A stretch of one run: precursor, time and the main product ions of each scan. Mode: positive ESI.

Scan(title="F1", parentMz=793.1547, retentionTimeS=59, mzs=np.array([137.0947, 154.1205, 155.1050, 155.1227, 172.1311, 173.1340]), intensities=np.array([4, 20, 2, 2, 100, 11]))

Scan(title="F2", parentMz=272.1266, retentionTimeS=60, mzs=np.array([95.0835, 107.0470, 109.0997, 119.0830, 137.0938, 138.0970, 154.1204, 155.1237, 172.1310, 173.1328]), intensities=np.array([8, 8, 9, 8, 42, 7, 89, 14, 100, 8]))

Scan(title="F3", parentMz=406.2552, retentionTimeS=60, mzs=np.array([109.1006, 137.0929, 154.1196, 155.1228, 172.1308, 173.1344, 216.0980]), intensities=np.array([2, 16, 51, 9, 100, 10, 5]))

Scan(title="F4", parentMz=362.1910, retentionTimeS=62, mzs=np.array([130.0848, 154.1188, 166.1185, 172.1298, 177.0847, 194.1124, 195.1147, 200.1277, 272.1708, 309.1845]), intensities=np.array([6, 5, 7, 11, 6, 100, 6, 12, 8, 5]))

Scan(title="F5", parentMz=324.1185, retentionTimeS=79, mzs=np.array([113.0224, 194.1131, 196.1319, 236.1226, 250.1433, 268.1469, 290.1356, 291.1408, 308.1465, 324.1191]), intensities=np.array([6, 19, 5, 22, 6, 4, 9, 4, 9, 100]))

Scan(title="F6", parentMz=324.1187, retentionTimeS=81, mzs=np.array([110.0552, 120.0785, 152.0662, 175.0366, 194.1117, 236.1235, 250.1383, 290.1335, 308.1495, 324.1197]), intensities=np.array([3, 9, 4, 3, 9, 19, 3, 11, 4, 100]))

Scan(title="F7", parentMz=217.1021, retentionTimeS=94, mzs=np.array([118.0616, 147.0658, 148.0720, 175.0556, 176.0659, 177.0520, 188.0437, 203.0601, 204.0625, 205.0716]), intensities=np.array([7, 8, 10, 8, 11, 9, 7, 11, 9, 100]))

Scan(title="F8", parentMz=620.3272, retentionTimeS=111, mzs=np.array([331.9525, 393.9684, 413.9770, 415.9713, 455.9861, 475.9930, 477.9884, 540.0052, 541.0074, 558.0142]), intensities=np.array([10, 17, 15, 13, 18, 18, 32, 100, 10, 37]))

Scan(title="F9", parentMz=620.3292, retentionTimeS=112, mzs=np.array([331.9518, 393.9688, 413.9775, 415.9708, 455.9876, 475.9929, 477.9890, 540.0062, 541.0071, 558.0189]), intensities=np.array([12, 24, 19, 13, 20, 28, 38, 100, 10, 25]))

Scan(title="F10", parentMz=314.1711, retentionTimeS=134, mzs=np.array([95.0853, 111.0419, 137.0929, 154.1209, 166.1199, 196.1313, 246.1462, 264.1573, 282.1680, 300.1791]), intensities=np.array([14, 57, 13, 96, 54, 96, 37, 67, 39, 100]))

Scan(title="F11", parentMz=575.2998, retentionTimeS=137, mzs=np.array([216.0970, 217.1295, 231.0945, 244.0915, 329.1815, 331.1600, 357.1750, 358.1809, 428.2109, 429.2186]), intensities=np.array([51, 16, 27, 100, 12, 13, 56, 13, 28, 17]))

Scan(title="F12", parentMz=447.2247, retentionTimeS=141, mzs=np.array([146.0567, 154.1201, 159.0891, 181.0596, 188.0686, 189.0723, 199.0705, 203.0993, 205.0946, 304.1749]), intensities=np.array([27, 10, 23, 17, 100, 13, 14, 10, 16, 16]))

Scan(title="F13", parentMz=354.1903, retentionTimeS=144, mzs=np.array([110.0679, 121.0365, 136.0723, 148.0474, 148.0865, 149.0519, 176.0798, 177.0823, 336.1335, 354.1888]), intensities=np.array([6, 4, 8, 51, 12, 6, 100, 14, 5, 34]))

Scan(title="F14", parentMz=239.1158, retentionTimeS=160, mzs=np.array([91.0534, 117.0622, 137.0566, 143.0703, 144.0783, 145.0804, 164.0676, 184.9989]), intensities=np.array([8, 5, 10, 12, 100, 13, 34, 6]))

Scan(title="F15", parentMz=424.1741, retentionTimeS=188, mzs=np.array([154.0588, 157.0584, 164.0791, 182.0906, 183.0909, 200.0664, 210.0842, 228.0953, 229.0983, 424.1714]), intensities=np.array([19, 14, 13, 100, 10, 16, 14, 86, 15, 71]))

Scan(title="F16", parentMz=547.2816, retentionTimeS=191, mzs=np.array([136.0732, 137.0756, 215.1367, 233.1264, 244.1636, 251.1009, 261.1211, 279.0947, 378.1508, 454.3008]), intensities=np.array([100, 14, 24, 27, 79, 22, 26, 33, 19, 25]))

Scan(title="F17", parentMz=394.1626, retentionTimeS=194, mzs=np.array([120.0794, 141.0997, 152.0426, 155.1150, 180.0744, 181.0758, 196.1072, 198.0848, 200.1388, 394.1633]), intensities=np.array([9, 6, 20, 8, 100, 9, 8, 38, 9, 33]))

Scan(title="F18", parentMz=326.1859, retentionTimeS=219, mzs=np.array([91.0521, 120.0782, 127.0481, 131.0833, 138.0349, 149.0688, 150.0895, 169.0773, 182.0608, 214.1165]), intensities=np.array([40, 41, 79, 39, 69, 38, 37, 42, 100, 59]))

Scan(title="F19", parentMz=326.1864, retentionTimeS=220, mzs=np.array([91.0523, 120.0786, 127.0471, 136.0728, 138.0353, 149.0693, 150.0890, 151.0958, 182.0615, 297.1447]), intensities=np.array([10, 36, 13, 18, 13, 39, 46, 9, 100, 13]))

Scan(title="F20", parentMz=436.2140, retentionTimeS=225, mzs=np.array([86.0957, 120.0784, 163.0364, 167.0828, 168.0864, 169.0901, 226.1172, 229.1523, 279.1695, 297.1857]), intensities=np.array([6, 18, 8, 97, 100, 20, 7, 8, 8, 21]))

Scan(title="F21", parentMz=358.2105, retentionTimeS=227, mzs=np.array([136.0594, 144.0782, 154.1208, 159.0886, 163.0719, 170.0588, 182.0471, 194.0472, 218.0780, 250.1095]), intensities=np.array([100, 12, 16, 21, 13, 17, 61, 25, 22, 28]))

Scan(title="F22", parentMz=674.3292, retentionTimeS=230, mzs=np.array([70.0625, 115.0852, 120.0783, 198.1213, 226.1166, 229.1526, 230.1555, 255.1442, 355.1597, 645.3014]), intensities=np.array([10, 8, 24, 10, 41, 100, 14, 14, 35, 9]))

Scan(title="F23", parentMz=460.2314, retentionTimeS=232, mzs=np.array([133.0610, 142.9375, 151.0366, 154.1200, 155.1245, 172.1316, 271.0957, 272.1012, 289.1063, 331.0799]), intensities=np.array([26, 20, 66, 35, 12, 100, 85, 16, 29, 11]))

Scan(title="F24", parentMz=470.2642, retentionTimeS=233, mzs=np.array([120.0789, 166.0852, 180.1006, 229.1550, 344.1692, 345.1806, 346.1818, 468.1633, 468.2184, 470.2635]), intensities=np.array([16, 15, 9, 8, 10, 100, 29, 95, 8, 39]))

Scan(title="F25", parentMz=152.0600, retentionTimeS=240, mzs=np.array([93.0697, 95.0820, 126.0430, 152.0600]), intensities=np.array([4, 8, 10, 100]))

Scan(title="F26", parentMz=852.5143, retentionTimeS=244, mzs=np.array([852.3193, 852.5135]), intensities=np.array([1, 100]))

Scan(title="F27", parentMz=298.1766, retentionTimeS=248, mzs=np.array([83.0829, 126.0890, 152.0692, 166.0839, 178.0847, 180.1006, 212.1285, 213.1351, 272.1498, 285.1589]), intensities=np.array([69, 100, 36, 93, 32, 30, 30, 31, 46, 97]))

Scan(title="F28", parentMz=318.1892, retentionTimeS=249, mzs=np.array([91.0523, 117.0678, 127.0478, 129.0677, 131.0835, 140.0506, 157.0992, 171.0928, 197.0899, 214.1166]), intensities=np.array([27, 10, 44, 13, 18, 100, 14, 28, 12, 31]))

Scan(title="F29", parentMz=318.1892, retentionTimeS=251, mzs=np.array([91.0525, 117.0670, 127.0477, 129.0677, 131.0836, 140.0507, 157.0990, 171.0931, 197.0901, 214.1153]), intensities=np.array([25, 15, 41, 14, 18, 100, 18, 20, 16, 33]))

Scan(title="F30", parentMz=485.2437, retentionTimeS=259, mzs=np.array([166.0846, 187.0973, 204.0994, 208.0755, 249.1347, 262.1444, 331.1639, 359.1587, 360.1625, 485.2429]), intensities=np.array([9, 13, 10, 8, 13, 13, 11, 62, 8, 100]))

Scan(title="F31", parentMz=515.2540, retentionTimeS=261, mzs=np.array([137.0593, 180.0956, 218.1204, 238.0842, 246.1472, 249.1349, 250.1389, 262.1395, 371.2551, 515.2524]), intensities=np.array([5, 5, 5, 14, 6, 5, 5, 15, 7, 100]))

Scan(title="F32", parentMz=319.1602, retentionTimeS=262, mzs=np.array([91.0521, 98.0037, 100.0731, 116.0144, 117.0677, 127.0480, 131.0827, 159.0204, 252.1733, 303.1145]), intensities=np.array([27, 100, 17, 66, 18, 38, 16, 25, 17, 22]))

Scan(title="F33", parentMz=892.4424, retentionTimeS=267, mzs=np.array([226.1173, 229.1527, 230.1559, 287.0974, 355.1598, 358.1737, 386.1664, 485.2336, 583.3077, 584.3083]), intensities=np.array([18, 100, 14, 28, 35, 9, 17, 10, 7, 8]))

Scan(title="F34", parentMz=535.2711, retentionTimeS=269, mzs=np.array([142.9378, 247.1359, 293.1278, 294.1279, 350.1672, 364.1791, 409.1781, 410.1870, 411.1890, 535.2701]), intensities=np.array([3, 3, 32, 4, 4, 4, 25, 100, 35, 58]))

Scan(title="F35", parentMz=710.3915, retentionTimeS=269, mzs=np.array([293.1252, 459.2153, 460.2231, 511.2672, 584.2944, 585.3062, 586.3133, 587.3139, 708.3757, 710.3917]), intensities=np.array([6, 4, 6, 3, 3, 33, 16, 3, 11, 100]))

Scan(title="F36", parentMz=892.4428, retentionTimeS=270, mzs=np.array([226.1173, 229.1528, 230.1538, 287.0978, 355.1600, 356.1610, 358.1712, 386.1631, 485.2274, 583.3041]), intensities=np.array([21, 100, 14, 24, 31, 9, 10, 13, 8, 7]))

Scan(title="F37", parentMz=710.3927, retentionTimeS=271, mzs=np.array([293.1243, 415.1859, 459.2167, 460.2198, 585.3101, 586.3093, 707.3763, 708.2924, 708.3751, 710.3900]), intensities=np.array([11, 8, 8, 7, 43, 11, 26, 7, 30, 100]))

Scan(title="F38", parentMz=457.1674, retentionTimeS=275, mzs=np.array([117.0679, 167.0833, 181.0988, 182.0950, 210.0899, 211.1096, 238.1207, 239.1240, 268.1316, 269.1349]), intensities=np.array([8, 11, 8, 15, 10, 33, 100, 19, 65, 12]))

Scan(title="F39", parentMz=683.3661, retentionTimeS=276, mzs=np.array([194.1151, 232.0952, 250.1046, 266.1011, 268.1156, 303.1687, 319.2002, 333.1806, 391.1814, 631.3483]), intensities=np.array([38, 26, 32, 100, 54, 46, 30, 24, 31, 27]))

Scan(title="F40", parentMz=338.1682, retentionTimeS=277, mzs=np.array([91.0522, 94.0634, 98.0034, 100.0728, 116.0146, 120.0792, 139.0847, 151.0847, 196.1058, 252.1724]), intensities=np.array([12, 13, 100, 18, 60, 12, 50, 85, 32, 19]))

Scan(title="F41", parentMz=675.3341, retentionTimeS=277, mzs=np.array([100.0730, 169.0946, 196.1065, 266.1485, 393.1624, 473.2549, 588.2635, 589.2664, 590.2694, 675.3331]), intensities=np.array([25, 8, 28, 29, 9, 12, 100, 41, 11, 93]))

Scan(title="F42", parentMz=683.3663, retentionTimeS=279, mzs=np.array([126.0892, 194.1158, 195.1203, 204.0995, 220.0940, 266.1004, 267.1044, 303.1682, 319.2006, 391.1845]), intensities=np.array([5, 38, 5, 9, 12, 100, 19, 18, 19, 14]))

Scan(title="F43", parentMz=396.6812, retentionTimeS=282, mzs=np.array([98.0037, 116.0146, 127.0483, 131.0835, 156.0461, 187.0873, 197.0907, 214.1166, 304.1400, 361.1889]), intensities=np.array([100, 37, 57, 17, 18, 13, 14, 30, 19, 27]))

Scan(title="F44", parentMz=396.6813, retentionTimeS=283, mzs=np.array([91.0516, 98.0038, 100.0737, 116.0141, 127.0481, 131.0836, 156.0451, 197.0891, 214.1169, 361.1910]), intensities=np.array([16, 100, 16, 32, 67, 16, 14, 20, 23, 22]))

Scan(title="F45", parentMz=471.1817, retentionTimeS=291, mzs=np.array([167.0838, 181.0990, 196.1103, 211.1084, 252.1375, 253.1409, 282.1470, 283.1505, 429.2602, 430.2646]), intensities=np.array([10, 9, 16, 23, 100, 14, 62, 15, 83, 19]))

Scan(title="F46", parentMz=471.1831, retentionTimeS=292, mzs=np.array([98.0032, 121.1014, 167.0876, 211.1087, 252.1371, 253.1367, 282.1476, 283.1511, 429.2608, 430.2652]), intensities=np.array([6, 5, 7, 10, 33, 7, 28, 13, 100, 19]))

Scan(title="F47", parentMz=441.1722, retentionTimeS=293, mzs=np.array([91.0514, 117.0674, 195.1135, 196.1102, 197.1144, 224.1057, 252.1366, 253.1395, 254.1426]), intensities=np.array([2, 4, 2, 25, 4, 4, 100, 19, 2]))

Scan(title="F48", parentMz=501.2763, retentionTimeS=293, mzs=np.array([127.0491, 140.0508, 171.0929, 214.1158, 331.1881, 331.6891, 448.2584, 464.2807, 465.2813, 499.3901]), intensities=np.array([43, 45, 46, 20, 100, 43, 45, 72, 19, 31]))

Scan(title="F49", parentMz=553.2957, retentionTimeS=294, mzs=np.array([133.0835, 144.0749, 395.2261, 413.2348, 414.2389, 431.2432, 493.1930, 511.2032, 529.2162, 553.2928]), intensities=np.array([33, 40, 100, 84, 24, 34, 84, 72, 56, 48]))

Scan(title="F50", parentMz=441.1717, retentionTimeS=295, mzs=np.array([91.0530, 117.0672, 195.1133, 196.1100, 197.1127, 224.1042, 252.1361, 253.1390, 254.1408]), intensities=np.array([2, 3, 2, 28, 3, 5, 100, 18, 2]))

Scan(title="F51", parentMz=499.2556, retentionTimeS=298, mzs=np.array([192.0764, 218.1156, 233.1044, 233.1371, 238.0829, 239.0847, 246.1457, 249.1356, 425.2188, 499.2552]), intensities=np.array([7, 5, 5, 10, 13, 6, 11, 5, 6, 100]))

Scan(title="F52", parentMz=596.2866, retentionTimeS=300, mzs=np.array([89.0566, 102.0662, 124.0759, 133.0812, 345.1744, 470.2602, 471.2617, 578.2803, 579.2828, 596.2861]), intensities=np.array([5, 3, 4, 7, 8, 9, 3, 9, 3, 100]))

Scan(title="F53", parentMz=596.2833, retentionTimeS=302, mzs=np.array([180.0960, 345.1750, 346.1809, 470.2578, 471.2664, 560.2681, 578.2755, 579.2821, 594.2699, 596.2852]), intensities=np.array([4, 9, 4, 13, 4, 2, 11, 2, 4, 100]))

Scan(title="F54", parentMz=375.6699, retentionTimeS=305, mzs=np.array([91.0514, 98.0024, 116.0130, 117.0653, 127.0473, 131.0817, 140.0483, 143.0809, 171.0902, 252.1701]), intensities=np.array([18, 65, 10, 12, 23, 16, 100, 9, 34, 16]))

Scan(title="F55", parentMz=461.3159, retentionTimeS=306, mzs=np.array([145.0953, 161.1269, 162.1063, 180.0968, 181.1020, 360.0298, 409.2678, 444.0986, 446.1002, 461.3176]), intensities=np.array([4, 6, 4, 100, 15, 6, 4, 9, 4, 62]))

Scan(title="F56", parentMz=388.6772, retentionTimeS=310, mzs=np.array([98.0021, 116.0123, 127.0458, 131.0812, 140.0483, 171.0899, 197.0867, 214.1132, 304.1352, 361.1839]), intensities=np.array([100, 50, 85, 20, 70, 26, 23, 35, 24, 28]))

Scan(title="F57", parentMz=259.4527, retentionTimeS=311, mzs=np.array([91.0507, 98.0023, 116.0121, 117.0656, 127.0460, 129.0656, 131.0811, 140.0484, 159.0175, 171.0903]), intensities=np.array([25, 34, 53, 9, 20, 11, 10, 100, 18, 10]))

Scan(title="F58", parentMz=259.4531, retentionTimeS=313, mzs=np.array([91.0508, 98.0022, 116.0125, 117.0656, 127.0460, 129.0658, 131.0820, 140.0485, 159.0176, 171.0900]), intensities=np.array([27, 33, 53, 9, 20, 12, 9, 100, 15, 11]))

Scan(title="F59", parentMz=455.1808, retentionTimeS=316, mzs=np.array([159.1124, 210.1227, 211.1264, 238.1173, 266.1482, 267.1515, 268.1541, 399.3194, 400.3244]), intensities=np.array([1, 18, 3, 3, 100, 20, 1, 6, 1]))

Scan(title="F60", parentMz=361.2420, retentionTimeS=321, mzs=np.array([109.0970, 137.0919, 138.1238, 166.1182, 167.1211, 180.1341, 208.1278, 209.1310, 343.2330, 361.2409]), intensities=np.array([2, 2, 4, 29, 3, 6, 100, 12, 3, 15]))

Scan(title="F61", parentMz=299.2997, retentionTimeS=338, mzs=np.array([71.0824, 72.0775, 95.0820, 211.1998, 228.2275, 229.2282, 282.2733, 283.2769, 284.2769, 299.2996]), intensities=np.array([4, 14, 8, 12, 13, 3, 100, 18, 5, 8]))

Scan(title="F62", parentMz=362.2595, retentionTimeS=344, mzs=np.array([98.0024, 117.0663, 131.0811, 140.0484, 141.0537, 142.0446, 171.0902, 197.0676, 252.1692, 362.2620]), intensities=np.array([36, 9, 10, 100, 12, 9, 18, 13, 13, 42]))

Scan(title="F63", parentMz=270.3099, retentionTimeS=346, mzs=np.array([102.1236, 186.2173, 187.2218, 204.9319, 270.3094]), intensities=np.array([7, 96, 9, 5, 100]))

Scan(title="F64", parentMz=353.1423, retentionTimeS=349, mzs=np.array([95.0825, 121.0968, 133.0976, 135.1116, 147.1119, 149.1279, 161.1274, 175.1437, 201.1581, 215.1740]), intensities=np.array([46, 61, 61, 80, 100, 58, 84, 55, 44, 51]))

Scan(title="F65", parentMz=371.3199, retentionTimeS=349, mzs=np.array([107.0820, 121.0970, 133.0969, 135.1126, 147.1116, 149.1283, 161.1280, 175.1431, 201.1597, 357.2722]), intensities=np.array([22, 21, 29, 36, 37, 27, 43, 24, 21, 100]))

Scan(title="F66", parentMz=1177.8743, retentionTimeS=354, mzs=np.array([339.2620, 357.2725, 358.2757, 359.2787, 375.2825, 376.2860, 767.5723, 785.5830, 786.5862, 787.5896]), intensities=np.array([14, 100, 59, 7, 43, 11, 8, 31, 21, 5]))

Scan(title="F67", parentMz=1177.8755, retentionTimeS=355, mzs=np.array([339.2623, 357.2730, 358.2761, 359.2791, 375.2829, 376.2863, 767.5735, 785.5833, 786.5867, 787.5902]), intensities=np.array([10, 100, 40, 5, 29, 7, 5, 24, 13, 3]))

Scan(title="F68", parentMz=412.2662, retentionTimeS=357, mzs=np.array([107.0820, 135.1136, 145.0960, 147.1130, 159.1111, 215.1738, 247.1637, 357.2711, 358.2789, 397.3023]), intensities=np.array([17, 28, 18, 25, 22, 25, 19, 100, 24, 50]))

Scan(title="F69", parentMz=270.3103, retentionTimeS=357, mzs=np.array([79.0513, 102.1233, 114.1224, 158.1839, 184.1991, 186.2169, 187.2193, 270.3095]), intensities=np.array([1, 2, 1, 1, 3, 34, 2, 100]))

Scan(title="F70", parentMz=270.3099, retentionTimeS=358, mzs=np.array([186.2169, 187.2217, 211.0934, 270.3096]), intensities=np.array([30, 6, 2, 100]))

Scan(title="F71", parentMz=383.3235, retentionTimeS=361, mzs=np.array([159.1121, 171.1112, 213.1585, 227.1751, 239.1769, 253.1893, 254.2001, 255.2064, 365.3137, 366.3156]), intensities=np.array([14, 17, 17, 14, 17, 23, 20, 14, 100, 31]))

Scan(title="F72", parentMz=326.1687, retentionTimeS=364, mzs=np.array([98.0570, 103.0506, 131.0450, 132.0480, 137.0782, 150.0861, 161.0549, 165.1103, 166.1155, 326.1676]), intensities=np.array([53, 23, 100, 7, 4, 24, 28, 38, 4, 9]))

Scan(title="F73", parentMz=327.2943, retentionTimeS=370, mzs=np.array([86.0922, 87.0958, 128.1028, 129.1062, 135.0392, 145.1290, 146.1338, 268.2565, 285.2863, 310.3065]), intensities=np.array([30, 6, 65, 5, 5, 100, 4, 9, 10, 8]))

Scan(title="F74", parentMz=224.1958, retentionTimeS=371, mzs=np.array([81.0311, 81.0666, 95.0453, 98.0558, 109.0975, 126.0872, 151.1084, 154.1171, 168.1338, 224.1953]), intensities=np.array([39, 29, 14, 28, 20, 13, 18, 15, 60, 100]))

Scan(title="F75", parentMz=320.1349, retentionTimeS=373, mzs=np.array([103.0501, 139.0262, 141.0246, 154.1178, 167.0213, 169.0182, 267.1551, 302.1243, 304.1224, 320.1354]), intensities=np.array([14, 83, 27, 69, 44, 23, 25, 35, 17, 100]))

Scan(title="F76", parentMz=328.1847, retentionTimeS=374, mzs=np.array([103.0500, 131.0448, 132.0498, 135.0399, 152.1002, 161.0546, 162.0580, 167.1246, 310.3026, 311.3093]), intensities=np.array([36, 100, 6, 6, 6, 24, 4, 6, 18, 8]))

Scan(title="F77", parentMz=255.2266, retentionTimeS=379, mzs=np.array([79.0512, 81.0664, 83.0825, 93.0673, 95.0811, 97.0611, 97.0982, 107.0819, 121.0974, 135.1130]), intensities=np.array([54, 81, 68, 100, 89, 59, 59, 92, 88, 86]))

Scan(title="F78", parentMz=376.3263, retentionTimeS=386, mzs=np.array([83.0576, 95.0571, 96.0588, 112.0837, 113.0865, 317.1733, 318.1772, 335.1850, 341.1977, 376.3264]), intensities=np.array([3, 100, 4, 67, 6, 10, 4, 13, 3, 45]))

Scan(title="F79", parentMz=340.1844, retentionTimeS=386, mzs=np.array([84.0783, 103.0507, 112.0723, 131.0455, 132.0470, 138.0878, 161.0553, 164.1023, 179.1253, 340.1839]), intensities=np.array([8, 18, 59, 100, 9, 13, 30, 30, 44, 25]))

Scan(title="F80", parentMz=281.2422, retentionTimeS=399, mzs=np.array([81.0670, 83.0825, 95.0819, 97.0979, 105.0660, 107.0810, 109.0975, 119.0815, 133.0968, 147.1128]), intensities=np.array([61, 47, 100, 46, 39, 40, 57, 49, 57, 53]))

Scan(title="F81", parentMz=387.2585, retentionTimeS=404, mzs=np.array([130.0621, 132.0774, 144.0759, 146.0554, 147.0598, 159.0878, 160.0912, 170.0570, 188.0660, 189.0683]), intensities=np.array([9, 6, 6, 33, 6, 37, 8, 6, 100, 11]))

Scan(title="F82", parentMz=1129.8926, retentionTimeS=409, mzs=np.array([149.1286, 195.1336, 249.1802, 263.1959, 323.2684, 341.2787, 342.2820, 359.2892, 360.2924, 361.2953]), intensities=np.array([3, 3, 3, 3, 5, 16, 4, 100, 30, 4]))

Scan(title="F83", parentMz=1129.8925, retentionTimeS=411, mzs=np.array([149.1286, 195.1338, 249.1805, 263.1961, 323.2681, 341.2787, 342.2819, 359.2891, 360.2924, 361.2954]), intensities=np.array([3, 3, 3, 3, 5, 14, 4, 100, 26, 3]))

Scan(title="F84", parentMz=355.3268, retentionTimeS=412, mzs=np.array([86.0927, 87.0963, 95.0829, 121.0964, 128.1036, 135.1123, 145.1296, 149.1270, 296.2861, 313.3132]), intensities=np.array([26, 8, 16, 17, 67, 14, 100, 16, 10, 11]))

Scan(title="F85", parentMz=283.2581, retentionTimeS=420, mzs=np.array([83.0826, 93.0665, 95.0823, 97.0617, 97.0981, 107.0819, 109.0975, 121.0976, 135.1133, 149.1282]), intensities=np.array([71, 84, 78, 52, 56, 92, 53, 100, 97, 70]))

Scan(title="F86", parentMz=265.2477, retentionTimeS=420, mzs=np.array([81.0668, 83.0821, 93.0670, 95.0823, 97.0978, 107.0825, 109.0972, 121.0971, 135.1125, 149.1281]), intensities=np.array([67, 63, 59, 100, 53, 56, 40, 86, 94, 50]))

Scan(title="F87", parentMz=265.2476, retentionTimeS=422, mzs=np.array([79.0515, 81.0676, 83.0827, 93.0671, 95.0824, 97.0610, 107.0824, 121.0972, 135.1134, 149.1292]), intensities=np.array([50, 71, 43, 45, 100, 40, 63, 67, 69, 51]))

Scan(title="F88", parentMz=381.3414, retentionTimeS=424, mzs=np.array([86.0926, 120.0612, 128.1041, 145.1296, 146.1311, 321.2029, 339.2144, 339.3290, 357.2249, 381.3381]), intensities=np.array([32, 14, 59, 100, 11, 19, 19, 13, 10, 13]))

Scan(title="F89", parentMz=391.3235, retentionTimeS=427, mzs=np.array([114.0878, 131.1141, 334.3025, 391.3226]), intensities=np.array([14, 12, 9, 100]))

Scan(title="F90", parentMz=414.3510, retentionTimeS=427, mzs=np.array([86.0935, 95.0815, 97.0985, 109.0969, 121.0972, 132.0981, 133.1010, 135.1124, 247.2388, 350.3326]), intensities=np.array([70, 2, 4, 6, 5, 100, 9, 5, 5, 5]))

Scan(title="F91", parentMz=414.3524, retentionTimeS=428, mzs=np.array([86.0930, 87.0985, 95.0820, 97.0975, 121.0960, 132.0987, 133.1012, 135.1129, 350.3323, 396.3428]), intensities=np.array([86, 5, 5, 6, 6, 100, 5, 4, 9, 4]))

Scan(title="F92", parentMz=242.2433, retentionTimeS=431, mzs=np.array([88.0729, 102.0864, 109.0991, 114.0865, 116.1027, 130.1187, 186.1815, 242.2419]), intensities=np.array([13, 8, 2, 2, 4, 3, 4, 100]))

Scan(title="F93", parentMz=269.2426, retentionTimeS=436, mzs=np.array([81.0656, 83.0826, 93.0663, 95.0825, 97.0973, 107.0821, 121.0975, 135.1132, 149.1288, 219.2051]), intensities=np.array([49, 77, 43, 44, 48, 100, 76, 69, 37, 40]))

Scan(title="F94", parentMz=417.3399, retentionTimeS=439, mzs=np.array([130.0623, 132.0777, 144.0764, 146.0566, 159.0863, 160.0905, 188.0661, 189.0690, 205.0898, 417.3402]), intensities=np.array([7, 9, 8, 26, 35, 5, 100, 17, 7, 16]))

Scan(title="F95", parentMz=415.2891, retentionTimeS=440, mzs=np.array([118.0596, 132.0772, 146.0558, 159.0872, 160.0882, 170.0552, 188.0665, 189.0714, 205.0935, 358.2357]), intensities=np.array([6, 6, 29, 37, 6, 6, 100, 15, 9, 5]))

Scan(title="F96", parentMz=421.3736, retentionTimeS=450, mzs=np.array([86.0585, 86.0932, 142.1194, 143.1216, 159.1449, 160.1474, 348.3194, 365.3484, 366.3523, 421.3732]), intensities=np.array([4, 30, 48, 5, 100, 13, 8, 15, 5, 7]))

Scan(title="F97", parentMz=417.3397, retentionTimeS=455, mzs=np.array([86.0942, 142.1186, 159.1456, 348.3237, 365.3498, 417.3396]), intensities=np.array([4, 9, 12, 1, 4, 100]))

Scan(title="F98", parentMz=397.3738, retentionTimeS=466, mzs=np.array([86.0932, 87.0972, 121.0622, 142.1196, 159.1449, 160.1475, 324.3183, 325.3294, 341.3470, 342.3547]), intensities=np.array([32, 7, 8, 63, 100, 10, 15, 8, 21, 10]))

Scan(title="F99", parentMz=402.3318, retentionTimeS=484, mzs=np.array([93.0662, 103.0547, 121.0609, 122.0639, 138.0862, 149.1286, 400.3914, 402.3322]), intensities=np.array([4, 3, 100, 8, 15, 2, 8, 13]))

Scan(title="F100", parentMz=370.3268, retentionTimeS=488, mzs=np.array([69.0661, 86.0932, 87.0969, 95.0814, 109.0988, 132.0986, 133.1041]), intensities=np.array([7, 100, 8, 14, 8, 83, 4]))

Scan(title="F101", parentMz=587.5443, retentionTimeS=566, mzs=np.array([184.8850, 299.1364, 300.1426, 421.3204, 587.5453]), intensities=np.array([3, 21, 3, 2, 100]))

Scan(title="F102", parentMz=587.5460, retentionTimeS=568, mzs=np.array([80.9455, 184.8862, 242.8460, 299.1348, 300.1346, 301.1380, 342.7666, 587.5456]), intensities=np.array([1, 2, 1, 10, 3, 1, 1, 100]))

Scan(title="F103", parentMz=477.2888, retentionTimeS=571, mzs=np.array([147.1145, 184.8839, 253.0402, 254.0407, 271.0516, 307.1064, 309.1020, 310.1049, 365.1642, 366.1694]), intensities=np.array([8, 11, 100, 18, 7, 4, 67, 15, 44, 11]))

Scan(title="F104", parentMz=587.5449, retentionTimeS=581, mzs=np.array([184.8843, 190.8953, 196.8620, 284.8097, 299.1364, 300.1427, 301.1476, 346.7855, 587.5449]), intensities=np.array([6, 3, 3, 4, 58, 9, 4, 6, 100]))

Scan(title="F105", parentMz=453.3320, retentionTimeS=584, mzs=np.array([184.8849, 187.0341, 188.0367, 346.0444, 453.3305]), intensities=np.array([16, 100, 22, 5, 13]))

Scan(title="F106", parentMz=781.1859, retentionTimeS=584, mzs=np.array([224.0672, 281.0528, 284.8107, 285.0049, 299.0588, 344.7636, 355.0684, 356.0708, 357.0628, 781.1860]), intensities=np.array([2, 4, 3, 3, 3, 2, 5, 3, 6, 100]))

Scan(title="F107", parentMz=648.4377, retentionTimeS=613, mzs=np.array([158.9618, 184.8831, 216.9208, 218.9155, 284.8123, 369.2783, 632.6343, 645.5813, 648.4367]), intensities=np.array([8, 11, 11, 6, 6, 8, 6, 6, 100]))

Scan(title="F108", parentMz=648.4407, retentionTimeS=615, mzs=np.array([80.9468, 184.8857, 206.8917, 216.9213, 367.3656, 438.7724, 645.5026, 648.4374]), intensities=np.array([5, 7, 5, 8, 5, 4, 5, 100]))

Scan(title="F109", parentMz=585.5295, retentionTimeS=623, mzs=np.array([80.9461, 90.9744, 158.9643, 184.8856, 299.1361, 300.1430, 304.2632, 582.4803, 583.4840, 585.5299]), intensities=np.array([1, 2, 1, 1, 7, 1, 1, 3, 2, 100]))

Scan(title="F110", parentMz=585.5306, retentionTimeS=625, mzs=np.array([216.9230, 299.1380, 300.1397, 302.2442, 582.3705, 582.4894, 583.4895, 585.5313]), intensities=np.array([5, 14, 6, 4, 3, 15, 10, 100]))

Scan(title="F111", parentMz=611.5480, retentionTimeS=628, mzs=np.array([90.9723, 150.9329, 200.9500, 226.9501, 317.2051, 353.3467, 354.3548, 611.5460]), intensities=np.array([2, 2, 3, 3, 9, 5, 3, 100]))

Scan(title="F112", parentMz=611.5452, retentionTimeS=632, mzs=np.array([80.9446, 158.9592, 319.2229, 334.3084, 336.3224, 351.3354, 353.3478, 608.5026, 609.5120, 611.5446]), intensities=np.array([5, 2, 4, 5, 5, 4, 8, 3, 3, 100]))

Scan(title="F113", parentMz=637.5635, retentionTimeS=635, mzs=np.array([80.9455, 158.9572, 216.9216, 325.2053, 336.3252, 353.3508, 357.2772, 635.1468, 637.5625]), intensities=np.array([2, 1, 2, 1, 3, 3, 2, 1, 100]))

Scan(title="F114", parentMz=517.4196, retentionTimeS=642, mzs=np.array([317.2451, 515.3570, 517.4217]), intensities=np.array([20, 11, 100]))

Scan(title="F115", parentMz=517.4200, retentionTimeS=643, mzs=np.array([90.9747, 158.9624, 184.8901, 190.8981, 216.9227, 317.2398, 515.2686, 515.3563, 517.4207]), intensities=np.array([9, 4, 6, 4, 5, 18, 9, 16, 100]))

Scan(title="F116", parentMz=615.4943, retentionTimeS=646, mzs=np.array([216.9200, 273.1747, 319.2210, 320.2252, 321.2346, 327.2193, 555.4357, 613.4766, 613.5604, 615.4935]), intensities=np.array([5, 4, 58, 13, 5, 8, 7, 6, 18, 100]))

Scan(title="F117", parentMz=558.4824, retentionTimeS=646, mzs=np.array([226.9455, 273.1777, 276.2273, 277.2292, 304.2593, 327.2221, 328.2289, 555.4303, 556.4415, 558.4840]), intensities=np.array([9, 21, 25, 8, 35, 27, 9, 9, 12, 100]))

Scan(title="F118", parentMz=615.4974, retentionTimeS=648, mzs=np.array([273.1772, 299.1940, 319.2210, 327.2241, 328.2312, 555.4338, 556.4379, 581.4472, 613.5655, 615.4918]), intensities=np.array([45, 13, 39, 89, 20, 99, 35, 27, 20, 100]))

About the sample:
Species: Homo sapiens
Mass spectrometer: maXis
Preparation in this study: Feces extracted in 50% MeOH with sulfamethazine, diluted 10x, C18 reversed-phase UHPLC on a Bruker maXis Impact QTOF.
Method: C18 RP-UHPLC, Bruker maXis Impact
Treatment: no buffer
Material: feces
Extract: 50% methanol
Clinical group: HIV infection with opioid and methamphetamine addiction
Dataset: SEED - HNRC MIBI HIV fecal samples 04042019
